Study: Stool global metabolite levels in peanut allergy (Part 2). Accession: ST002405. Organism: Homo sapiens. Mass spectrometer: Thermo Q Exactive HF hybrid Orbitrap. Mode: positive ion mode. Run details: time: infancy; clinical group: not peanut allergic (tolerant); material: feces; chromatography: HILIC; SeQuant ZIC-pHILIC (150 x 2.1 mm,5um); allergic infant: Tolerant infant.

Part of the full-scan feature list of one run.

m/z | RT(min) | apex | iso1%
212.0383 | 7.57 | 8.1e4 | -
260.1479 | 7.57 | 6.8e4 | -
247.1656 | 7.57 | 6.8e4 | -
256.1553 | 7.57 | 6.6e4 | -
173.1289 | 7.60 | 4.0e5 | -
142.0502 | 7.60 | 2.6e5 | -
244.1302 | 7.60 | 2.5e5 | -
681.2255 | 7.60 | 2.2e5 | -
168.0660 | 7.60 | 2.0e5 | -
338.1251 | 7.60 | 1.8e5 | -
725.1724 | 7.60 | 1.7e5 | -
360.2109 | 7.60 | 1.5e5 | -
218.1016 | 7.60 | 1.3e5 | -
159.0092 | 7.60 | 1.2e5 | -
551.1187 | 7.60 | 1.0e5 | -
340.1737 | 7.60 | 1.0e5 | -
128.0712 | 7.60 | 9.7e4 | -
129.0662 | 7.60 | 9.2e4 | -
168.0771 | 7.60 | 8.7e4 | -
295.1211 | 7.60 | 8.6e4 | -
221.0932 | 7.60 | 7.5e4 | -
212.1507 | 7.60 | 7.3e4 | -
269.1370 | 7.60 | 7.0e4 | -
226.1191 | 7.60 | 7.0e4 | -
180.0447 | 7.60 | 6.7e4 | -
426.1953 | 7.60 | 6.6e4 | -
172.0608 | 7.60 | 6.5e4 | -
154.0535 | 7.60 | 6.4e4 | -
246.1330 | 7.60 | 6.3e4 | -
186.0876 | 7.62 | 3.9e5 | -
210.0876 | 7.62 | 2.5e5 | -
242.1510 | 7.62 | 2.4e5 | -
139.0181 | 7.62 | 2.2e5 | -
546.1695 | 7.62 | 1.8e5 | 37
276.1087 | 7.62 | 1.7e5 | -
229.1429 | 7.62 | 1.6e5 | -
196.0811 | 7.62 | 1.5e5 | -
794.2938 | 7.62 | 1.4e5 | 28
139.1489 | 7.62 | 1.4e5 | -
546.2413 | 7.62 | 1.2e5 | -
